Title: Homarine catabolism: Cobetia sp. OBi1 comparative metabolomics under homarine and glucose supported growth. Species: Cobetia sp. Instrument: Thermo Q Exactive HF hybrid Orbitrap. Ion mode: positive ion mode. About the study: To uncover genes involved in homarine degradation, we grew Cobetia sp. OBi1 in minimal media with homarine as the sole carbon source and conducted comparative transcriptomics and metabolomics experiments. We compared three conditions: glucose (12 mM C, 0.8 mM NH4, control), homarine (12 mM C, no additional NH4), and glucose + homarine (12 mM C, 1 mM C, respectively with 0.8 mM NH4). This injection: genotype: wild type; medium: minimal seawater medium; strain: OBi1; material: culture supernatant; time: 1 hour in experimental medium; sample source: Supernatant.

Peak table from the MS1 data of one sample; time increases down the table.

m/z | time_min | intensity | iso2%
265.165 | 1.79 | 9.9e4 | -
212.128 | 1.79 | 8.7e4 | -
264.066 | 1.79 | 8.6e4 | -
174.149 | 1.79 | 8.2e4 | -
341.292 | 1.79 | 8.2e4 | -
209.100 | 1.79 | 7.7e4 | -
166.144 | 1.79 | 7.6e4 | -
133.102 | 1.79 | 7.4e4 | -
288.290 | 1.79 | 6.1e4 | -
195.123 | 1.79 | 6.0e4 | -
215.088 | 1.79 | 5.8e4 | -
127.076 | 1.79 | 5.6e4 | -
165.128 | 1.79 | 5.1e4 | -
218.139 | 1.80 | 1.6e5 | -
149.096 | 1.80 | 1.5e5 | -
123.117 | 1.80 | 1.3e5 | -
275.143 | 1.80 | 1.2e5 | -
72.045 | 1.80 | 9.6e4 | -
170.154 | 1.80 | 9.3e4 | -
131.107 | 1.80 | 8.9e4 | -
188.107 | 1.80 | 8.8e4 | -
227.442 | 1.80 | 8.5e4 | -
229.069 | 1.80 | 7.0e4 | -
275.118 | 1.80 | 6.7e4 | -
124.113 | 1.80 | 6.6e4 | -
252.160 | 1.80 | 6.1e4 | -
215.128 | 1.80 | 4.9e4 | -
282.191 | 1.80 | 4.6e4 | -
150.092 | 1.82 | 1.2e5 | -
165.091 | 1.82 | 1.1e5 | -
164.107 | 1.82 | 9.4e4 | -
381.348 | 1.82 | 8.9e4 | -
111.081 | 1.82 | 8.8e4 | -
210.149 | 1.82 | 8.0e4 | -
172.040 | 1.82 | 7.9e4 | -
220.134 | 1.82 | 7.1e4 | -
95.069 | 1.82 | 5.6e4 | -
123.944 | 1.82 | 3.9e4 | -
124.012 | 1.82 | 3.9e4 | -
176.107 | 1.83 | 1.3e5 | -
